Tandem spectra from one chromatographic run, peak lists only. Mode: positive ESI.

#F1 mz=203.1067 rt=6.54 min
TOP (above 50% of base peak)	146.071 145.066
HIGH (15-50%)	133.099 161.096 131.050 146.095 121.065 101.948 91.055 142.079

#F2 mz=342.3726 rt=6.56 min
TOP (above 50% of base peak)	342.371
HIGH (15-50%)	230.245 174.183 286.311 340.355 123.123 277.185 212.242 268.301 287.312

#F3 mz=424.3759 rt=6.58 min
TOP (above 50% of base peak)	424.375
HIGH (15-50%)	323.069 172.052 337.209 397.172 150.997 172.948 235.997 137.094 222.982

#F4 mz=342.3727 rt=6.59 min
TOP (above 50% of base peak)	342.372 174.185
HIGH (15-50%)	312.326 286.308 231.249 170.966 169.076 305.994 230.248 157.171

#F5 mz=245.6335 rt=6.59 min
TOP (above 50% of base peak)	154.944 190.964 192.956 136.930 145.023 110.999
HIGH (15-50%)	197.084 182.912 98.005 207.955

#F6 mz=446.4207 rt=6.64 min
TOP (above 50% of base peak)	384.383 446.419
HIGH (15-50%)	444.382 284.296 385.383 419.170 306.725 444.334 157.042 171.114

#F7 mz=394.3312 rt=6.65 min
TOP (above 50% of base peak)	394.332 202.929 136.930 382.279 380.822 184.074 348.385 284.162 302.217 309.921

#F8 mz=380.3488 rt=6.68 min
TOP (above 50% of base peak)	253.067 311.003 286.167 159.120 190.014 308.860 261.032 200.116
HIGH (15-50%)	292.892 270.925

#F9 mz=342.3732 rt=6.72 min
TOP (above 50% of base peak)	342.372
HIGH (15-50%)	230.247
MID (4-15%)	174.184 156.174 202.214 231.250
LOW (below 4%)	298.343 212.238 198.222 158.881

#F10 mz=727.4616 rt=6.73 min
TOP (above 50% of base peak)	727.460
HIGH (15-50%)	184.075 583.507 584.516
MID (4-15%)	585.507 330.034 414.367 235.091 298.346 545.449

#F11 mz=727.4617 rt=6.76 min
TOP (above 50% of base peak)	727.459 583.505 184.072
HIGH (15-50%)	363.310 585.562 509.954 670.498 155.007 639.299 382.217

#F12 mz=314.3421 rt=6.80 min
TOP (above 50% of base peak)	314.338
HIGH (15-50%)	276.907 296.327 130.024 242.910 158.924 66.996 170.919 98.986 112.992

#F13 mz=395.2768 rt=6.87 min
TOP (above 50% of base peak)	184.070 367.202 285.186 341.191 199.077 359.095
HIGH (15-50%)	122.040 325.224 335.236 382.326

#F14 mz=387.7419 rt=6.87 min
TOP (above 50% of base peak)	276.119 371.260 385.291
HIGH (15-50%)	341.186 303.179 248.171 197.981 77.107 176.102 316.323

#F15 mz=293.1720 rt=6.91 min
TOP (above 50% of base peak)	136.929
HIGH (15-50%)	138.932 106.986 139.933 157.014 229.218 125.002 154.941 156.081 184.076

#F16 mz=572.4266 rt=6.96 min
TOP (above 50% of base peak)	256.260 572.424
HIGH (15-50%)	257.267 283.268 516.367 450.740 252.176 283.151 480.296 301.149

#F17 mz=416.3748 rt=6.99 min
TOP (above 50% of base peak)	284.295 367.197
HIGH (15-50%)	254.144 184.070 311.290 285.299 386.768 123.119 159.041 169.042

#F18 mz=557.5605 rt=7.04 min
TOP (above 50% of base peak)	256.261
HIGH (15-50%)	499.310 257.261 338.412 284.296 270.283
MID (4-15%)	339.141 159.019 252.100 286.339

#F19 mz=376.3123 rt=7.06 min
TOP (above 50% of base peak)	184.070 266.115 313.207 309.212 262.139 264.146 374.291 264.120 374.344 120.086

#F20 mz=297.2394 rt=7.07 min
TOP (above 50% of base peak)	104.105 95.086 152.954 186.918 128.112 136.928 148.035 103.054 162.946 114.961

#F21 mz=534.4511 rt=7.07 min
TOP (above 50% of base peak)	256.262 534.450
HIGH (15-50%)	219.173 473.299 104.106 531.381
MID (4-15%)	257.267 220.177 474.306 146.982

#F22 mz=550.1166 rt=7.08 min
TOP (above 50% of base peak)	509.092 511.089
HIGH (15-50%)	512.092 184.071 510.093
MID (4-15%)	173.079 548.461 309.205 405.272 503.873

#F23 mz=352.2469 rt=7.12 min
TOP (above 50% of base peak)	184.071 165.112 150.086 210.045 164.104 124.991 295.197
HIGH (15-50%)	121.075 199.029 251.137

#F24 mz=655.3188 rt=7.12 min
TOP (above 50% of base peak)	543.188 599.251
HIGH (15-50%)	259.166 369.178 313.108 638.378 544.202 191.145 209.100 424.021

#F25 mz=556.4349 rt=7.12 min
TOP (above 50% of base peak)	256.259
HIGH (15-50%)	284.290
MID (4-15%)	336.125 263.135 478.331 175.121 383.252 395.280 404.754 430.327

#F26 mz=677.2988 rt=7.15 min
TOP (above 50% of base peak)	184.073
HIGH (15-50%)	185.074 340.126 677.293 503.345 365.208 109.088 203.096
MID (4-15%)	381.311 536.866

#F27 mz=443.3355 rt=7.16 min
TOP (above 50% of base peak)	160.034 184.071 244.904 398.381 179.038 289.680 297.258 155.145 240.272 303.889

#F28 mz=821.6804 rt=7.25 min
TOP (above 50% of base peak)	184.073
HIGH (15-50%)	821.682
MID (4-15%)	393.292 185.067 657.612 263.132 369.248 129.052 237.111 138.069

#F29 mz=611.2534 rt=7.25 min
TOP (above 50% of base peak)	609.334 611.245
HIGH (15-50%)	609.249 245.182 593.239 267.297 338.335 336.293 430.781 591.257

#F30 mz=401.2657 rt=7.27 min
TOP (above 50% of base peak)	341.179 399.304 343.186 359.204
HIGH (15-50%)	342.180 162.953 285.196 104.107 186.089 112.988

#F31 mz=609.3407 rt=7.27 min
TOP (above 50% of base peak)	609.344 490.157 149.152
HIGH (15-50%)	169.194 416.304 331.191 284.296 347.202 374.233 403.771

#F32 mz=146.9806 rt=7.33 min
TOP (above 50% of base peak)	133.075 134.085 131.963 143.985
HIGH (15-50%)	121.963 116.057

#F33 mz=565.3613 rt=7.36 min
TOP (above 50% of base peak)	565.359
HIGH (15-50%)	284.295 562.484 219.175
MID (4-15%)	258.103 326.283 125.064 234.146 140.107 497.280

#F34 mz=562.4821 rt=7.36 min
TOP (above 50% of base peak)	284.293 562.477 270.277
HIGH (15-50%)	409.287 219.170 390.167 285.305 502.288 343.207 245.153

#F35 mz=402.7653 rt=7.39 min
TOP (above 50% of base peak)	341.178
HIGH (15-50%)	342.187 343.190 362.196 362.230 382.243 245.147 185.049 400.323 135.118

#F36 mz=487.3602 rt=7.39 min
TOP (above 50% of base peak)	487.357 256.260
HIGH (15-50%)	257.264 148.810 184.205 95.087 201.134 212.163 258.836 360.219

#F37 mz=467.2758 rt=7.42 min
TOP (above 50% of base peak)	467.274 341.213
HIGH (15-50%)	342.209 343.222 237.215 189.091 183.141 210.184 162.976 177.093

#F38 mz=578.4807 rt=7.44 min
TOP (above 50% of base peak)	578.475 284.296
HIGH (15-50%)	184.071 110.010 321.204 249.168 366.223 481.338 414.763 288.017

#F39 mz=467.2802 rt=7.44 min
TOP (above 50% of base peak)	341.210 467.280 343.224
HIGH (15-50%)	135.052 231.128 107.088 257.104 408.702 319.934 331.713

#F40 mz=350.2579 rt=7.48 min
TOP (above 50% of base peak)	331.218 223.049 231.141 112.029
HIGH (15-50%)	149.011 259.126 110.108 313.199 220.134 131.002

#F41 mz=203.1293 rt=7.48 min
TOP (above 50% of base peak)	130.999 149.014 195.985 141.024
HIGH (15-50%)	121.963 139.073 124.081 174.106 97.099 158.966

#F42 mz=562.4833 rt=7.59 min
TOP (above 50% of base peak)	562.476 284.296 219.175
HIGH (15-50%)	285.299 304.259 306.261 409.775 185.130 305.208 547.343

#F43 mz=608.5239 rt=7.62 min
TOP (above 50% of base peak)	353.265
HIGH (15-50%)	354.267 591.267 163.111
MID (4-15%)	325.210 560.109 277.105 552.364 256.258 504.206

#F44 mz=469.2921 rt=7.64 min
TOP (above 50% of base peak)	343.221 469.291 338.343
HIGH (15-50%)	395.198 467.311 339.343 467.346 309.168 331.216 141.050

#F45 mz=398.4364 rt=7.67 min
TOP (above 50% of base peak)	398.433
HIGH (15-50%)	135.116
MID (4-15%)	231.247 161.024 230.248 313.199 199.147 114.995 363.317 202.224

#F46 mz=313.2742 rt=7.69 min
TOP (above 50% of base peak)	95.083 106.076 145.106
HIGH (15-50%)	162.104 200.069 110.104 109.098 122.942 128.143 277.155

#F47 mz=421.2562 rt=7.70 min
TOP (above 50% of base peak)	171.062 125.060 153.056 249.105 299.175 301.209 309.126 126.020
HIGH (15-50%)	341.185 421.257

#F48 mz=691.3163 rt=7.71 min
TOP (above 50% of base peak)	691.311 184.071
MID (4-15%)	629.414 185.080 226.948 311.259 307.258 265.249 426.285 637.374

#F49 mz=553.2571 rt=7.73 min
TOP (above 50% of base peak)	553.255
MID (4-15%)	342.171 343.193 280.033 400.763 421.298 256.260 389.267 300.917 417.262

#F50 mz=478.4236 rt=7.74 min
TOP (above 50% of base peak)	200.199
HIGH (15-50%)	201.206 355.220 165.050 161.975 478.428
MID (4-15%)	251.181 440.362 462.295 121.099

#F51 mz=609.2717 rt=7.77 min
TOP (above 50% of base peak)	609.273 304.262 606.510
HIGH (15-50%)	607.273 591.257 343.203 164.159 280.190 367.195 607.525

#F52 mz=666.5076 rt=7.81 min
TOP (above 50% of base peak)	184.073
HIGH (15-50%)	185.075
MID (4-15%)	176.033 220.938 137.075 622.386 645.211 664.443 347.231 121.101

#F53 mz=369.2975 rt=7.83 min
TOP (above 50% of base peak)	184.103 331.937 125.073 236.006 317.200 145.027 195.090 324.210 172.959 219.164

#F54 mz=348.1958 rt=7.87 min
TOP (above 50% of base peak)	219.172
HIGH (15-50%)	335.151 317.142 220.175
MID (4-15%)	179.140 348.193 292.150 236.114 192.076 247.163

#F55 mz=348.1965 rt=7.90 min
TOP (above 50% of base peak)	219.174 335.151
HIGH (15-50%)	317.143 220.179 336.159
MID (4-15%)	268.740 315.110 82.902 323.196 236.115

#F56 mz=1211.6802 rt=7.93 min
TOP (above 50% of base peak)	553.256 580.417
HIGH (15-50%)	554.265 581.422
MID (4-15%)	555.264 582.419 363.287 677.448 916.802 861.159

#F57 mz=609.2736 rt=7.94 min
TOP (above 50% of base peak)	609.272 591.251
HIGH (15-50%)	338.337 592.281 339.349 606.505 577.361 256.260 607.509 312.327

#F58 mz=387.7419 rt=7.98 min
TOP (above 50% of base peak)	341.175
HIGH (15-50%)	276.235 342.180 363.205 381.303 313.309 147.123 271.174 253.070 365.785

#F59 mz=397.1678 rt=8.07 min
TOP (above 50% of base peak)	365.140 313.199 381.316 331.180 295.187 299.188 332.217 199.023 211.119 356.149

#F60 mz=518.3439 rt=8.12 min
TOP (above 50% of base peak)	518.346 516.329
HIGH (15-50%)	516.392
MID (4-15%)	515.389 431.950 166.091 317.728 404.202 266.144 281.139

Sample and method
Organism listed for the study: Bryozoan and Tunicates
Mass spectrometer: maXis
Study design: Extracts of bryozoan and tunicate invertebrates from a reef were profiled by UPLC-MS/MS for molecular networking.
Preparation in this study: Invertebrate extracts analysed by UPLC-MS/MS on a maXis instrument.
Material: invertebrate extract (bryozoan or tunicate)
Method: UPLC-MS/MS, maXis
Dataset: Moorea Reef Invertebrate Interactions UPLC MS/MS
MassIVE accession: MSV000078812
